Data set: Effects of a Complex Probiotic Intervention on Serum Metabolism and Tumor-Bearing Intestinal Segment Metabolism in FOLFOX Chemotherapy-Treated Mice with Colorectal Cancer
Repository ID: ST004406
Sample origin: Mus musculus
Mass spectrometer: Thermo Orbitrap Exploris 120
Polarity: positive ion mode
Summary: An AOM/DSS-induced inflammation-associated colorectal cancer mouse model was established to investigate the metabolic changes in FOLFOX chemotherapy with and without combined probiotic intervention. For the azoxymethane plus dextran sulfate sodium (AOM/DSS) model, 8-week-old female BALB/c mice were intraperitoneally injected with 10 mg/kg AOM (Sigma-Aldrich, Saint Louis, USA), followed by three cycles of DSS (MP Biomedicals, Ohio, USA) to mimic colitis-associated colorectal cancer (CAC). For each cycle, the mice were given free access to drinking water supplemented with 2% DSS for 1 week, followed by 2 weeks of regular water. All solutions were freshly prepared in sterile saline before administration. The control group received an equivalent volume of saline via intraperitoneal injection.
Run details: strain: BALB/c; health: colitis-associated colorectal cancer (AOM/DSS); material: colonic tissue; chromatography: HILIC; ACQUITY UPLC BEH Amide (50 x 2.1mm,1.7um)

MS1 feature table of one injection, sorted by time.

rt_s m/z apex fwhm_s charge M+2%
107 1009.659 4.6e5 3 - -
107 1003.703 4.4e5 3 - -
107 831.693 3.8e5 5 1 -
107 829.678 2.9e5 5 - -
108 604.433 2.2e6 4 1 -
108 542.322 1.6e6 4 1 -
108 602.417 1.4e6 4 1 -
108 538.398 9.3e5 3 - -
108 104.992 6.3e5 27 - -
108 951.615 6.2e5 3 - -
108 999.677 6.2e5 2 - -
108 707.435 5.6e5 3 - -
108 558.321 5.4e5 4 - -
108 986.661 5.2e5 3 - -
108 548.275 5.2e5 3 - -
108 481.301 5.0e5 3 - -
108 476.313 4.8e5 5 - -
108 564.248 4.8e5 3 - -
108 508.278 4.6e5 3 - -
108 991.610 3.9e5 3 - -
108 618.388 3.8e5 3 - -
108 632.402 2.6e5 3 - -
108 647.512 2.4e5 3 - -
108 160.045 1.4e5 11 - -
108 342.264 1.3e5 3 - -
109 228.097 1.5e6 4 - -
109 558.295 1.2e6 3 1 -
109 983.644 1.1e6 3 1 -
109 508.339 9.7e5 3 1 -
109 455.188 7.0e5 3 - -
109 915.618 6.3e5 3 - -
109 546.302 5.2e5 7 1 -
109 540.248 4.8e5 3 - -
109 627.533 4.5e5 3 1 -
109 616.374 4.3e5 3 - -
109 909.545 3.6e5 3 - -
109 925.517 3.4e5 3 - -
109 1005.630 3.2e5 9 - -
109 266.053 2.8e5 4 - -
109 130.065 2.1e5 7 - -
109 562.282 1.9e5 3 - -
109 84.064 1.8e5 5 - -
109 200.023 1.5e5 16 - -
109 566.417 2.1e6 4 1 -
109 925.602 1.1e6 3 - -
109 917.637 7.7e5 3 - -
109 598.386 7.0e5 4 1 -
109 975.676 6.2e5 4 - -
109 474.295 4.5e5 5 - -
110 933.628 1.9e6 3 1 -
110 534.295 1.8e6 3 - -
110 504.307 1.7e6 4 - -
110 594.484 1.6e6 3 1 -
110 492.308 1.1e6 3 - -
110 484.279 1.0e6 3 - -
110 745.585 7.2e5 3 - -
110 500.253 6.9e5 3 - -
110 923.584 5.7e5 3 - -
110 596.370 4.5e5 3 - -
110 590.358 4.0e5 3 - -
110 747.604 3.4e5 3 - -
110 105.110 2.0e5 27 - -
110 116.143 1.8e5 29 - -
111 899.587 2.1e6 3 1 -
111 564.402 1.5e6 3 - -
111 897.569 1.3e6 3 - -
111 127.098 8.7e5 19 - -
111 889.604 7.9e5 3 - -
111 498.235 7.0e5 3 - -
111 97.288 6.3e5 3 - -
111 516.304 5.0e5 3 - -
111 482.262 4.6e5 3 - -
111 88.050 4.5e5 9 - -
111 89.115 2.7e5 21 - -
111 146.165 1.7e5 9 - -
111 174.102 1.7e5 4 - -
111 590.454 2.0e6 3 - -
111 570.353 1.8e6 5 - -
111 717.553 1.7e6 3 1 -
111 836.543 1.6e6 4 1 -
111 812.541 1.6e6 4 1 -
111 588.342 1.5e6 3 - -
111 987.676 1.4e6 3 1 -
111 578.452 1.2e6 3 - -
111 560.368 9.5e5 3 - -
111 128.082 5.0e5 31 - -
111 490.293 4.4e5 3 - -
111 840.574 4.4e5 3 - -
111 917.593 3.9e5 3 - -
111 126.102 3.1e5 33 - -
111 152.070 2.1e5 5 - -
112 983.642 1.8e6 3 1 -
112 472.399 1.6e6 3 - -
112 985.659 1.2e6 3 - -
112 602.349 1.1e6 3 1 -
112 492.366 1.1e6 3 - -
112 586.328 1.0e6 3 - -
112 878.570 9.1e5 3 - -
112 576.341 5.1e5 3 - -
112 973.657 3.6e5 3 - -
